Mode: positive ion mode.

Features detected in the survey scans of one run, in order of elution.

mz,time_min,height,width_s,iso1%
487.376,16.55,2.1e1,3,-
528.431,16.55,1.6e1,6,-
481.465,16.55,1.4e1,5,-
564.561,16.56,4.9e1,8,-
621.617,16.56,4.6e1,12,-
664.672,16.56,4.5e1,5,-
563.536,16.56,4.0e1,8,-
536.515,16.56,3.9e1,10,-
647.619,16.56,3.9e1,6,-
554.577,16.56,3.7e1,4,-
551.529,16.56,3.6e1,8,-
616.591,16.56,3.6e1,5,-
656.596,16.56,3.5e1,7,-
611.187,16.56,2.9e1,5,-
527.439,16.56,1.7e1,6,-
407.348,16.56,1.5e1,4,-
335.283,16.56,1.4e1,4,-
105.959,16.56,1.4e1,11,-
644.611,16.57,5.1e1,2,-
605.579,16.57,4.0e1,3,-
385.298,16.57,3.4e1,11,-
686.673,16.57,2.5e1,5,-
702.695,16.57,2.5e1,6,-
391.286,16.57,2.3e1,3,-
727.646,16.57,1.7e1,6,-
738.713,16.57,1.6e1,3,-
770.751,16.57,1.3e1,5,-
578.563,16.57,4.9e1,3,-
554.564,16.57,4.7e1,3,-
670.627,16.57,4.0e1,4,-
601.542,16.57,2.8e1,8,-
401.297,16.58,3.3e1,17,-
586.537,16.58,2.6e1,7,-
633.608,16.59,4.4e1,13,-
674.653,16.59,4.1e1,10,-
603.560,16.59,3.2e1,12,-
666.692,16.59,3.2e1,5,-
615.566,16.59,2.6e1,7,-
534.494,16.59,2.5e1,5,-
597.620,16.59,2.2e1,4,-
507.467,16.59,2.1e1,8,-
569.474,16.59,1.3e1,3,-
513.414,16.59,1.1e1,4,-
649.648,16.60,3.7e1,3,-
577.546,16.60,3.5e1,6,-
655.591,16.60,2.7e1,14,-
170.099,16.60,1.4e1,4,-
928.264,16.60,1.3e1,5,-
265.968,16.60,1.2e1,6,-
650.651,16.61,5.1e1,4,-
609.618,16.61,4.6e1,8,-
662.666,16.61,4.3e1,4,-
406.334,16.61,3.7e1,5,-
672.635,16.61,3.6e1,7,-
338.344,16.62,4.9e1,5,-
534.505,16.62,2.7e1,6,-
508.480,16.62,2.7e1,5,-
716.696,16.62,2.1e1,3,-
511.505,16.62,1.7e1,3,-
503.415,16.62,1.5e1,5,-
129.993,16.62,1.3e1,10,-
593.586,16.62,4.5e1,12,-
616.575,16.62,4.3e1,3,-
692.697,16.62,3.7e1,3,-
657.602,16.62,3.1e1,7,-
529.426,16.62,2.9e1,5,-
682.643,16.62,2.7e1,5,-
549.522,16.62,2.6e1,7,-
533.484,16.62,2.6e1,12,-
697.645,16.62,2.4e1,4,-
509.478,16.62,2.1e1,4,-
526.442,16.62,2.0e1,7,-
139.991,16.62,1.6e1,3,-
513.524,16.62,1.2e1,6,-
568.578,16.63,4.9e1,3,-
664.680,16.63,3.9e1,8,-
579.573,16.63,3.1e1,5,-
643.587,16.63,3.1e1,4,-
441.360,16.63,2.3e1,2,-
687.637,16.63,2.3e1,6,-
485.394,16.63,2.3e1,6,-
583.612,16.63,2.2e1,10,-
102.091,16.63,2.1e1,7,-
407.340,16.63,1.8e1,6,-
478.450,16.63,1.2e1,6,-
550.534,16.64,4.2e1,7,-
661.647,16.64,3.4e1,5,-
645.596,16.64,3.3e1,4,-
540.550,16.64,3.2e1,3,-
598.625,16.64,3.0e1,5,-
575.536,16.64,2.8e1,7,-
642.586,16.64,2.8e1,4,-
708.764,16.64,1.9e1,3,-
429.333,16.64,1.9e1,6,-
562.542,16.65,3.8e1,5,-
677.676,16.65,3.2e1,8,-
496.489,16.65,2.7e1,18,-
684.637,16.65,2.5e1,5,-
688.673,16.66,4.2e1,5,-
548.520,16.66,3.7e1,11,-
658.621,16.66,3.3e1,4,-
661.633,16.66,3.3e1,4,-
551.541,16.66,3.2e1,8,-
445.327,16.66,2.5e1,10,-
584.515,16.66,1.9e1,6,-
484.506,16.66,1.4e1,5,-
635.621,16.67,4.5e1,8,-
357.267,16.67,4.2e1,28,-
663.473,16.67,2.3e1,4,-
712.671,16.67,2.1e1,7,-
707.495,16.67,1.8e1,5,-
366.329,16.67,1.0e1,5,-
670.640,16.68,2.4e1,3,-
510.518,16.68,2.4e1,5,-
494.469,16.68,1.5e1,3,-
436.357,16.68,3.8e1,6,-
637.630,16.68,3.7e1,3,-
628.585,16.68,3.3e1,4,-
613.548,16.68,2.9e1,4,-
399.313,16.68,2.8e1,15,-
612.650,16.68,2.0e1,4,-
506.473,16.68,1.9e1,3,-
359.239,16.68,1.6e1,7,-
273.173,16.68,1.6e1,3,-
590.573,16.69,5.1e1,5,-
536.524,16.69,3.7e1,7,-
534.515,16.69,2.5e1,3,-
571.513,16.69,2.4e1,7,-
602.561,16.70,4.6e1,11,-
635.630,16.70,4.2e1,4,-
665.682,16.70,2.7e1,4,-
545.493,16.70,2.1e1,3,-
528.422,16.70,1.9e1,6,-
546.523,16.70,1.7e1,3,-
731.687,16.70,1.5e1,4,-
493.458,16.70,1.0e1,4,-
406.336,16.71,3.6e1,5,-
512.525,16.71,3.0e1,4,-
510.510,16.71,2.8e1,9,-
653.672,16.71,2.3e1,4,-
738.712,16.71,1.5e1,3,-
574.539,16.72,3.3e1,4,-
696.661,16.72,2.3e1,4,-
380.337,16.72,1.4e1,7,-
637.656,16.73,2.5e1,6,-
669.614,16.73,2.4e1,5,-
556.581,16.73,2.3e1,4,-
491.435,16.73,2.0e1,4,-
660.646,16.73,4.5e1,19,-
534.499,16.73,2.8e1,4,-
573.503,16.73,2.6e1,4,-
569.586,16.73,2.5e1,8,-
261.153,16.73,2.3e1,2,-
336.326,16.73,1.2e1,4,-
773.634,16.73,9.1e0,3,-
623.633,16.74,4.2e1,18,-
524.522,16.74,3.6e1,3,-
651.652,16.74,3.2e1,6,-
720.729,16.74,2.9e1,4,-
561.518,16.74,2.7e1,5,-
541.449,16.74,1.4e1,4,-
170.100,16.74,1.1e1,7,-
582.602,16.75,5.2e1,14,-
647.626,16.75,3.8e1,11,-
146.984,16.75,3.2e1,9,-
533.484,16.75,2.4e1,3,-
149.933,16.75,1.2e1,4,-
632.611,16.76,5.2e1,6,-
672.624,16.76,4.2e1,5,-
415.296,16.76,4.2e1,4,-
551.538,16.76,3.6e1,13,-
535.496,16.76,2.6e1,4,-
473.350,16.76,2.4e1,6,-
757.728,16.76,1.7e1,3,-
129.989,16.76,1.4e1,5,-
464.423,16.76,1.3e1,3,-
624.641,16.77,4.9e1,11,-
652.668,16.77,4.5e1,7,-
690.683,16.77,3.8e1,4,-
678.688,16.77,3.7e1,3,-
603.563,16.77,3.3e1,4,-
526.437,16.77,2.3e1,7,-
103.960,16.77,2.3e1,14,-
544.503,16.77,1.6e1,4,-
124.089,16.77,1.5e1,8,-
564.550,16.78,5.0e1,7,-
674.656,16.78,4.3e1,13,69
583.598,16.78,2.3e1,5,-
607.588,16.79,4.6e1,4,-
593.577,16.79,4.5e1,11,-
616.586,16.79,4.1e1,3,-
645.612,16.79,3.9e1,4,-
534.509,16.79,2.7e1,4,-
754.704,16.79,1.7e1,4,-
621.610,16.79,4.6e1,18,-
644.615,16.79,4.1e1,6,-
663.476,16.79,3.6e1,6,-
615.565,16.79,3.2e1,5,-
684.646,16.79,2.9e1,7,-
217.114,16.79,2.6e1,7,-
313.239,16.79,2.5e1,3,-
498.505,16.79,1.9e1,4,-
544.488,16.79,1.7e1,9,-
638.657,16.80,5.0e1,15,-
714.682,16.80,3.6e1,4,-
217.108,16.80,2.9e1,7,-
261.142,16.80,2.2e1,4,-
250.187,16.80,1.6e1,6,-
136.027,16.80,1.6e1,15,-
124.095,16.80,1.3e1,7,-
396.339,16.80,1.0e1,4,-
662.664,16.81,5.0e1,4,-
524.520,16.81,3.8e1,10,-
512.524,16.81,3.3e1,12,-
627.558,16.81,2.8e1,7,-
443.346,16.81,2.3e1,9,-
149.938,16.81,1.1e1,5,-
385.301,16.82,2.9e1,9,-
700.673,16.82,2.9e1,5,-
587.530,16.82,2.8e1,8,-
556.585,16.82,2.5e1,4,-
570.595,16.82,2.2e1,4,-
633.606,16.83,4.2e1,5,-
560.522,16.83,3.4e1,5,-
642.596,16.83,3.2e1,7,-
698.655,16.83,3.0e1,3,-
751.515,16.83,2.9e1,6,-
484.499,16.83,1.7e1,7,-
136.024,16.83,1.2e1,6,-
765.539,16.83,1.2e1,5,-
646.624,16.84,5.2e1,5,-
610.624,16.84,4.9e1,7,-
575.537,16.84,2.7e1,6,-
549.524,16.84,2.8e1,5,-
554.558,16.85,4.8e1,4,-
664.672,16.85,4.7e1,8,-
602.568,16.85,4.3e1,11,-
637.646,16.85,3.5e1,7,-
574.541,16.85,3.3e1,6,-
573.513,16.85,3.0e1,5,-
691.533,16.85,2.4e1,3,-
532.493,16.85,2.0e1,8,-
149.027,16.86,2.6e1,11,-
605.427,16.86,2.6e1,6,-
709.652,16.86,2.3e1,5,-
215.131,16.86,1.4e1,8,-
173.082,16.86,1.1e1,9,-
603.554,16.87,4.0e1,6,-
706.705,16.87,3.8e1,4,-
628.583,16.87,3.3e1,6,-
146.987,16.87,3.1e1,10,-
313.239,16.87,2.8e1,7,-
112.093,16.87,2.0e1,4,-
562.541,16.88,4.7e1,13,-
665.669,16.88,3.9e1,3,-
615.561,16.88,3.5e1,4,-
597.620,16.88,3.2e1,6,-
600.546,16.88,3.1e1,11,-
722.650,16.88,2.2e1,3,-
764.542,16.88,1.6e1,4,-
583.500,16.88,1.6e1,5,-
497.490,16.88,1.4e1,3,-
672.633,16.89,4.5e1,6,63
536.520,16.89,4.5e1,7,-
588.552,16.89,4.4e1,5,-
522.505,16.89,3.9e1,24,-
414.284,16.89,3.7e1,4,-
443.342,16.89,3.2e1,9,-
730.697,16.89,2.2e1,4,-
752.546,16.89,1.2e1,4,-
663.642,16.90,3.9e1,3,-
647.645,16.90,3.6e1,5,-
641.583,16.90,3.1e1,12,-
569.474,16.90,2.0e1,6,-
610.632,16.90,5.1e1,8,-
644.607,16.90,4.6e1,6,-
617.583,16.90,4.4e1,9,-
633.615,16.90,4.2e1,10,-
581.583,16.90,4.1e1,10,-
629.576,16.90,3.9e1,7,-
561.520,16.90,3.4e1,4,-
572.506,16.90,2.9e1,3,-
680.716,16.90,2.9e1,6,-
102.093,16.90,2.4e1,18,-
415.295,16.90,2.3e1,3,-
570.483,16.90,2.3e1,6,-
541.556,16.90,2.0e1,4,-
498.513,16.90,2.0e1,4,-
479.446,16.90,1.3e1,3,-
582.597,16.91,5.0e1,12,-
652.670,16.91,4.5e1,5,-
699.637,16.91,2.6e1,4,-
558.490,16.91,2.4e1,6,-
273.172,16.91,2.4e1,4,-
537.527,16.91,2.3e1,5,-
584.617,16.91,2.1e1,4,-
616.468,16.91,1.3e1,4,-
105.958,16.91,1.1e1,3,-
603.562,16.92,4.1e1,5,-
659.624,16.92,3.9e1,12,-
579.568,16.92,3.9e1,11,-
560.514,16.92,3.2e1,8,-
552.556,16.93,5.0e1,14,-
686.633,16.93,4.4e1,4,53
563.536,16.93,3.8e1,14,-
548.527,16.93,3.6e1,6,-
509.486,16.93,2.3e1,4,-
649.647,16.94,4.6e1,7,-
647.623,16.94,4.3e1,8,-
506.472,16.94,2.8e1,3,-
575.543,16.94,2.7e1,6,-
751.527,16.94,1.9e1,4,-
589.537,16.95,3.8e1,5,-
663.665,16.95,3.5e1,8,-
718.710,16.95,3.1e1,6,-
735.703,16.95,2.4e1,2,-
764.550,16.95,2.0e1,3,-
577.551,16.95,4.1e1,5,-
331.212,16.95,1.4e1,5,-
449.383,16.95,1.4e1,4,-
503.446,16.95,1.4e1,4,-
546.497,16.96,3.1e1,12,-
677.664,16.96,2.9e1,4,-
694.722,16.96,2.6e1,4,-
538.542,16.97,5.1e1,7,-
616.580,16.97,4.4e1,3,-
684.648,16.97,2.6e1,4,-
112.089,16.97,2.1e1,4,-
482.471,16.97,1.8e1,4,-
661.649,16.98,4.7e1,6,-
445.329,16.98,3.0e1,10,-
683.631,16.98,2.7e1,5,-
513.534,16.98,1.1e1,7,-
475.402,16.98,1.1e1,7,-
170.105,16.98,1.0e1,4,-
692.704,16.99,3.6e1,5,-
601.544,16.99,3.4e1,5,-
599.525,16.99,2.4e1,10,-
531.389,16.99,1.6e1,5,-
102.079,16.99,1.3e1,2,-
211.174,17.00,2.3e1,3,-
360.333,17.01,4.6e1,4,-
765.501,17.01,1.8e1,4,-
384.359,17.01,1.6e1,5,-
957.563,17.01,1.4e1,5,-
697.660,17.01,3.3e1,7,-
226.184,17.01,2.9e1,4,-
175.153,17.01,2.1e1,3,-
523.502,17.01,2.0e1,7,-
658.521,17.01,1.7e1,5,-
555.466,17.01,1.5e1,5,-
429.322,17.02,4.1e1,13,-
706.723,17.02,3.5e1,4,-
341.277,17.02,2.8e1,10,-
619.444,17.02,2.4e1,9,-
543.461,17.02,2.3e1,9,-
273.173,17.02,2.1e1,4,-
545.493,17.02,1.8e1,4,-
691.545,17.02,1.3e1,5,-
182.194,17.03,5.1e1,25,-
704.702,17.03,4.3e1,5,-
700.661,17.03,4.2e1,3,-
684.638,17.03,3.4e1,5,-
535.500,17.03,3.3e1,5,-
581.588,17.04,4.7e1,9,-
445.318,17.04,3.6e1,9,-
591.557,17.05,4.7e1,4,-
658.639,17.05,4.4e1,7,-
539.536,17.05,3.6e1,14,-
512.518,17.05,3.6e1,5,-
558.502,17.05,3.5e1,9,-
547.503,17.05,3.2e1,3,-
555.571,17.05,2.5e1,5,-
583.491,17.05,1.9e1,8,-
261.139,17.05,1.8e1,9,-
673.649,17.06,4.3e1,4,-
561.522,17.06,3.9e1,5,-
691.680,17.06,3.8e1,5,-
714.690,17.06,3.4e1,10,-
672.635,17.06,4.7e1,9,-
526.540,17.06,4.5e1,12,-
718.690,17.06,4.5e1,5,-
686.654,17.06,3.9e1,4,-
643.596,17.06,3.6e1,10,-
669.614,17.06,3.5e1,4,-
724.682,17.06,2.6e1,3,-
542.567,17.06,2.5e1,3,-
498.513,17.06,2.4e1,8,-
758.749,17.06,2.2e1,7,-
492.440,17.06,2.1e1,4,-
954.644,17.06,1.7e1,8,-
183.195,17.06,9.2e0,5,-
692.695,17.07,5.2e1,5,-
589.547,17.07,4.4e1,7,-
628.584,17.07,4.4e1,11,-
656.614,17.07,4.3e1,15,-
672.651,17.07,4.2e1,6,-
577.545,17.07,4.0e1,6,-
670.627,17.07,3.7e1,12,-
687.663,17.07,3.7e1,7,-
